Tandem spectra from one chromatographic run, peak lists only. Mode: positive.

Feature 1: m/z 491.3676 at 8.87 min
HIGH, over 20% at m/z 491.371.
MID, 5 to 20% at m/z 321.248.
LOW, up to 5% at m/z 97.106 / 98.031 / 127.124 / 167.015 / 169.084 / 215.031 / 229.242 / 247.247 / 323.298 / 333.184 / 345.278 / 385.909 / 429.333 / 429.371 / 451.360 / 455.380 / 457.347 / 476.375 / 488.494 / 489.356.

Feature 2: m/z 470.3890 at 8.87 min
HIGH, over 20% at m/z 213.141 / 297.277 / 429.371 / 430.360.
MID, 5 to 20% at m/z 97.086 / 119.082 / 159.109 / 187.117 / 195.122 / 201.160 / 217.159 / 231.146 / 257.190 / 271.207 / 272.240 / 289.277 / 297.170 / 298.284 / 315.291 / 353.310 / 411.342 / 412.368.

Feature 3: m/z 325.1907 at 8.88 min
HIGH, over 20% at m/z 177.080 / 227.079 / 267.170 / 268.133 / 269.132.

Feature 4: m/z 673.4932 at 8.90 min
HIGH, over 20% at m/z 115.071 / 143.114 / 178.164 / 223.194 / 297.290 / 304.232 / 319.159 / 334.236 / 338.231 / 339.204 / 377.248 / 393.279 / 402.317 / 425.384 / 506.377 / 519.355 / 552.422 / 635.565 / 641.523 / 671.406 / 671.445 / 671.491.

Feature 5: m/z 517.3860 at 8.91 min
HIGH, over 20% at m/z 130.984 / 145.068 / 207.211 / 233.069 / 235.112 / 236.211 / 250.132 / 263.085 / 309.217 / 323.297 / 383.264 / 385.345 / 394.232 / 402.374 / 432.306 / 494.980 / 514.332 / 515.283 / 515.367.
MID, 5 to 20% at m/z 405.983 / 511.500.

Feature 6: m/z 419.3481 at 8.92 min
HIGH, over 20% at m/z 95.058 / 167.050 / 186.137 / 332.297 / 337.105 / 339.201 / 417.267 / 417.324.
MID, 5 to 20% at m/z 192.080.

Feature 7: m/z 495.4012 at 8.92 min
HIGH, over 20% at m/z 213.090 / 213.151 / 231.216 / 323.295 / 493.393.
MID, 5 to 20% at m/z 96.054 / 121.066 / 201.154 / 214.154 / 215.868 / 234.085 / 237.216 / 238.162 / 239.154 / 298.266 / 319.257 / 321.266 / 323.224 / 324.297 / 325.206 / 451.348 / 489.798.

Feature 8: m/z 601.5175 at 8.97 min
HIGH, over 20% at m/z 365.129 / 599.415 / 599.461 / 601.523.
MID, 5 to 20% at m/z 99.045 / 139.118 / 149.129 / 161.078 / 161.115 / 173.124 / 215.084 / 251.185 / 261.221 / 263.284 / 295.177 / 343.218 / 365.099 / 384.388 / 411.360 / 482.327 / 539.426 / 581.424.

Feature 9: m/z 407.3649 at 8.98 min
HIGH, over 20% at m/z 95.084 / 109.103 / 137.133 / 191.162 / 203.174 / 204.175 / 259.211 / 263.230 / 293.250 / 349.212 / 357.367 / 391.332 / 407.362.
MID, 5 to 20% at m/z 107.093 / 175.148 / 185.134 / 187.127 / 231.198 / 255.211 / 387.409 / 405.110 / 405.354.

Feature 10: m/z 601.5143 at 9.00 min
HIGH, over 20% at m/z 599.463 / 601.520.
MID, 5 to 20% at m/z 133.104 / 135.115 / 137.090 / 149.102 / 151.152 / 173.138 / 205.190 / 215.187 / 223.207 / 261.176 / 263.235 / 283.206 / 289.255 / 323.239 / 334.283 / 373.337 / 411.351 / 599.513.
LOW, up to 5% at m/z 315.161 / 599.375.

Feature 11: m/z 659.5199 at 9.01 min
HIGH, over 20% at m/z 657.479 / 657.534 / 659.524.
MID, 5 to 20% at m/z 113.106 / 117.096 / 151.124 / 255.135 / 281.201 / 318.196 / 345.121 / 345.197 / 383.124 / 439.188 / 489.280 / 495.261 / 551.329 / 558.491 / 639.483 / 641.470 / 643.524 / 644.572 / 657.418.

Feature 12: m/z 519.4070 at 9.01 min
HIGH, over 20% at m/z 159.072 / 168.112 / 177.167 / 207.102 / 227.169 / 236.153 / 238.154 / 238.179 / 240.200 / 244.207 / 255.224 / 262.252 / 263.229 / 288.119 / 301.008 / 301.250 / 414.381 / 500.308 / 502.444 / 503.262 / 516.382 / 517.379.

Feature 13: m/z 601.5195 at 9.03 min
HIGH, over 20% at m/z 601.515.
MID, 5 to 20% at m/z 147.115 / 157.088 / 247.208 / 261.182 / 321.240 / 365.119 / 401.301 / 427.351 / 489.393 / 489.428 / 525.465 / 543.481 / 599.460 / 599.488.
LOW, up to 5% at m/z 123.122 / 161.134 / 251.207 / 315.154 / 331.228 / 365.145 / 367.302.

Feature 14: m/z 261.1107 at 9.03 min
HIGH, over 20% at m/z 261.110.
MID, 5 to 20% at m/z 232.208.

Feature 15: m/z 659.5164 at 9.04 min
HIGH, over 20% at m/z 657.467 / 657.502.
MID, 5 to 20% at m/z 99.049 / 175.097 / 189.161 / 279.242 / 296.145 / 304.236 / 312.193 / 345.128 / 349.196 / 376.176 / 379.213 / 396.198 / 400.216 / 432.392 / 468.379 / 486.704 / 495.256 / 656.477 / 657.339 / 657.385.

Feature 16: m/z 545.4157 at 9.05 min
HIGH, over 20% at m/z 545.409.
MID, 5 to 20% at m/z 173.139 / 291.165 / 313.295 / 337.081 / 363.267 / 487.361 / 543.435.
LOW, up to 5% at m/z 163.144 / 197.137 / 231.168 / 261.186 / 264.231 / 265.228 / 293.186 / 319.209 / 360.222 / 419.354 / 483.380 / 542.427 / 542.533 / 543.394.

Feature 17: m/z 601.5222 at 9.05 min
HIGH, over 20% at m/z 601.513.
MID, 5 to 20% at m/z 93.072 / 109.104 / 117.072 / 121.100 / 183.133 / 195.109 / 199.150 / 223.167 / 290.300 / 301.252 / 303.267 / 373.339 / 391.281 / 412.320 / 475.406 / 564.423 / 599.437.
LOW, up to 5% at m/z 271.216 / 283.228 / 291.318 / 427.405.

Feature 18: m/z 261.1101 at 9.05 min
HIGH, over 20% at m/z 261.113.
MID, 5 to 20% at m/z 258.552.

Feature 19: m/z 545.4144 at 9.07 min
HIGH, over 20% at m/z 319.228 / 545.411.
MID, 5 to 20% at m/z 91.054 / 149.128 / 165.092 / 234.236 / 261.186 / 262.180 / 277.210 / 279.223 / 297.234 / 298.225 / 305.132 / 317.206 / 319.153 / 325.270 / 329.088 / 346.252 / 373.298 / 487.421 / 542.483 / 542.548.

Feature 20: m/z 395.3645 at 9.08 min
HIGH, over 20% at m/z 171.121 / 395.361.
MID, 5 to 20% at m/z 119.078 / 121.101 / 133.101 / 148.120 / 159.125 / 174.135 / 187.119 / 187.152 / 193.176 / 199.087 / 219.205 / 227.185 / 251.220 / 253.143 / 299.281 / 303.321 / 329.297 / 342.115 / 393.245 / 393.341.

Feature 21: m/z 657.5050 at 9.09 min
HIGH, over 20% at m/z 401.229 / 657.500.
MID, 5 to 20% at m/z 295.231 / 401.195 / 402.188 / 402.235 / 411.311 / 411.362 / 412.358 / 412.374 / 655.467 / 655.536.
LOW, up to 5% at m/z 231.111 / 276.156 / 279.201 / 294.237 / 314.250 / 321.248 / 337.243 / 341.280 / 412.295 / 503.275.

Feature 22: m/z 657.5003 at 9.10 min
HIGH, over 20% at m/z 95.086 / 163.071 / 207.094 / 208.192 / 234.198 / 285.261 / 299.242 / 316.096 / 319.207 / 323.296 / 337.116 / 339.261 / 354.255 / 383.369 / 400.245 / 401.193 / 411.321 / 411.365 / 654.432 / 654.511 / 654.566 / 655.464.

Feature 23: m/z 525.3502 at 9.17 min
HIGH, over 20% at m/z 507.451 / 525.347.
MID, 5 to 20% at m/z 145.087 / 172.993 / 195.137 / 225.152 / 241.163 / 243.077 / 263.213 / 265.189 / 265.227 / 266.255 / 271.227 / 280.234 / 283.259 / 349.427 / 438.327 / 467.400 / 482.347 / 487.414 / 505.374 / 523.445.

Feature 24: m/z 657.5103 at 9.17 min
HIGH, over 20% at m/z 655.489.
MID, 5 to 20% at m/z 94.047 / 137.133 / 159.081 / 163.124 / 183.113 / 194.124 / 217.183 / 227.122 / 246.016 / 321.231 / 339.262 / 355.242 / 359.259 / 365.108 / 401.231 / 402.221 / 616.860 / 619.534 / 637.551 / 653.122 / 655.328.

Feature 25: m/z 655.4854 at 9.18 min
HIGH, over 20% at m/z 655.485.
MID, 5 to 20% at m/z 176.150 / 183.124 / 209.132 / 319.223 / 337.113 / 338.108 / 339.295 / 352.292 / 355.286 / 377.288 / 401.233 / 411.361 / 508.804 / 653.475 / 653.531.
LOW, up to 5% at m/z 92.055 / 244.154 / 286.257 / 373.256 / 474.365 / 601.494.

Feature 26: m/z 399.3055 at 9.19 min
HIGH, over 20% at m/z 397.385 / 399.309.
MID, 5 to 20% at m/z 244.204 / 299.244 / 397.290.

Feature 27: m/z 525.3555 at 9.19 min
HIGH, over 20% at m/z 155.106 / 229.150 / 338.203 / 464.401 / 525.354.
MID, 5 to 20% at m/z 159.120 / 213.115 / 215.107 / 224.182 / 278.048 / 296.195 / 323.297 / 353.199 / 373.396 / 381.259 / 394.209 / 463.372 / 505.421 / 506.404 / 507.431 / 523.446.

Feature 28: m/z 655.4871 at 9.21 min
HIGH, over 20% at m/z 337.108 / 401.217 / 653.504 / 655.479.
MID, 5 to 20% at m/z 79.942 / 99.046 / 99.085 / 117.074 / 118.060 / 119.086 / 156.090 / 299.190 / 337.277 / 338.082 / 338.122 / 339.291 / 340.296 / 357.269 / 401.251 / 403.200 / 550.298 / 653.464.

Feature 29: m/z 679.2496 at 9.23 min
HIGH, over 20% at m/z 337.103 / 365.139 / 366.129.
MID, 5 to 20% at m/z 117.092 / 125.102 / 126.087 / 153.101 / 169.115 / 211.053 / 259.040 / 265.134 / 338.111 / 339.005 / 366.095 / 367.276 / 395.141 / 572.400 / 597.956 / 663.465 / 676.508 / 677.488 / 677.518.

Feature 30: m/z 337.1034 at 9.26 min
HIGH, over 20% at m/z 337.100.
MID, 5 to 20% at m/z 273.225.
LOW, up to 5% at m/z 254.243 / 292.191 / 298.909 / 305.941 / 321.253 / 321.315 / 335.181.

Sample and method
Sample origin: Homo sapiens
MS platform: maXis
Clinical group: deceased
Method: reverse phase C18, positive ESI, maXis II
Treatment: decomposition of donor body outdoors
Extract: 80% methanol
Material: skin swab
Data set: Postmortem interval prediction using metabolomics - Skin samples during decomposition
